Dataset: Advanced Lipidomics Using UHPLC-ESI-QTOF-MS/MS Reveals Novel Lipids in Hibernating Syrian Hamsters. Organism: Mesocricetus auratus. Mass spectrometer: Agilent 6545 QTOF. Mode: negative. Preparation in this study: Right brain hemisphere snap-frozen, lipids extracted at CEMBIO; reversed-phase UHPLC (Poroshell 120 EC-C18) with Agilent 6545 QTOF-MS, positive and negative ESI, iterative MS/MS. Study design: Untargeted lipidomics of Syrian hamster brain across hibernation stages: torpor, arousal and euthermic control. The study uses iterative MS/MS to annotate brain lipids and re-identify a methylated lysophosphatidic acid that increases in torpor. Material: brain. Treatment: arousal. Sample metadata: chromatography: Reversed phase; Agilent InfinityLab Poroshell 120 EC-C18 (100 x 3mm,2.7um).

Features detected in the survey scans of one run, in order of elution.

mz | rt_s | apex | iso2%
169.983 | 8 | 1.1e3 | -
469.028 | 22 | 8.1e2 | -
169.973 | 23 | 8.2e2 | -
469.007 | 32 | 8.7e2 | -
347.046 | 41 | 4.7e3 | -
429.051 | 41 | 3.1e3 | -
511.051 | 41 | 1.3e3 | -
629.155 | 41 | 4.0e3 | -
651.137 | 41 | 3.1e3 | -
403.008 | 41 | 3.1e3 | -
673.119 | 41 | 2.3e3 | -
284.087 | 41 | 1.1e3 | -
609.306 | 41 | 8.6e2 | -
467.001 | 41 | 7.5e2 | -
500.082 | 42 | 4.3e3 | -
290.978 | 42 | 4.3e3 | -
121.029 | 42 | 3.9e3 | -
613.139 | 42 | 3.3e3 | -
607.173 | 42 | 3.1e3 | -
423.034 | 42 | 2.4e3 | -
165.019 | 42 | 2.3e3 | -
379.027 | 42 | 2.0e3 | -
302.099 | 42 | 1.8e3 | -
181.014 | 42 | 1.6e3 | -
255.013 | 42 | 1.6e3 | -
409.037 | 42 | 1.4e3 | -
469.058 | 42 | 1.4e3 | -
606.074 | 42 | 1.4e3 | -
241.081 | 42 | 1.0e3 | -
425.033 | 42 | 9.3e2 | -
581.274 | 42 | 8.1e2 | -
401.050 | 42 | 5.0e3 | -
195.992 | 42 | 4.6e3 | -
156.030 | 42 | 3.8e3 | -
188.983 | 42 | 2.9e3 | -
382.099 | 42 | 1.6e3 | -
367.030 | 42 | 1.5e3 | -
411.053 | 42 | 1.2e3 | -
209.009 | 42 | 1.0e3 | -
225.005 | 42 | 8.9e2 | -
283.990 | 42 | 8.1e2 | -
202.072 | 42 | 7.6e2 | -
268.012 | 43 | 3.5e3 | -
158.973 | 43 | 3.4e3 | -
406.066 | 43 | 3.2e3 | -
445.052 | 43 | 3.2e3 | -
207.014 | 43 | 3.0e3 | -
439.048 | 43 | 2.9e3 | -
612.189 | 43 | 2.9e3 | -
226.035 | 43 | 2.5e3 | -
392.062 | 43 | 2.1e3 | -
366.044 | 43 | 2.1e3 | -
315.080 | 43 | 1.9e3 | -
560.140 | 43 | 1.5e3 | -
629.274 | 43 | 1.4e3 | -
186.041 | 43 | 1.2e3 | -
101.061 | 43 | 1.1e3 | -
615.258 | 43 | 1.1e3 | -
294.045 | 43 | 9.7e2 | -
377.135 | 43 | 8.9e2 | -
252.017 | 43 | 8.5e2 | -
249.004 | 43 | 5.6e3 | -
218.994 | 43 | 5.6e3 | -
216.978 | 43 | 5.6e3 | -
228.999 | 43 | 5.2e3 | -
309.021 | 43 | 4.8e3 | -
129.019 | 43 | 4.5e3 | -
290.088 | 43 | 4.2e3 | -
333.059 | 43 | 4.2e3 | -
170.046 | 43 | 4.0e3 | -
292.049 | 43 | 3.8e3 | -
163.023 | 43 | 3.6e3 | -
200.056 | 43 | 3.6e3 | -
254.033 | 43 | 3.6e3 | -
155.046 | 43 | 3.5e3 | -
301.065 | 43 | 3.1e3 | -
260.078 | 43 | 3.0e3 | -
101.072 | 43 | 2.8e3 | -
324.092 | 43 | 2.7e3 | -
131.035 | 43 | 2.5e3 | -
173.082 | 43 | 2.4e3 | -
220.044 | 43 | 2.4e3 | -
294.076 | 43 | 2.4e3 | -
283.067 | 43 | 2.3e3 | -
441.063 | 43 | 2.3e3 | -
144.067 | 43 | 2.2e3 | -
106.980 | 43 | 2.2e3 | -
207.028 | 43 | 2.1e3 | -
196.027 | 43 | 2.0e3 | -
251.057 | 43 | 1.9e3 | -
161.006 | 43 | 1.8e3 | -
471.074 | 43 | 1.8e3 | -
230.103 | 43 | 1.8e3 | -
330.044 | 43 | 1.8e3 | -
246.989 | 43 | 1.7e3 | -
289.033 | 43 | 1.7e3 | -
446.097 | 43 | 1.7e3 | -
171.003 | 43 | 1.6e3 | -
261.074 | 43 | 1.6e3 | -
274.104 | 43 | 1.5e3 | -
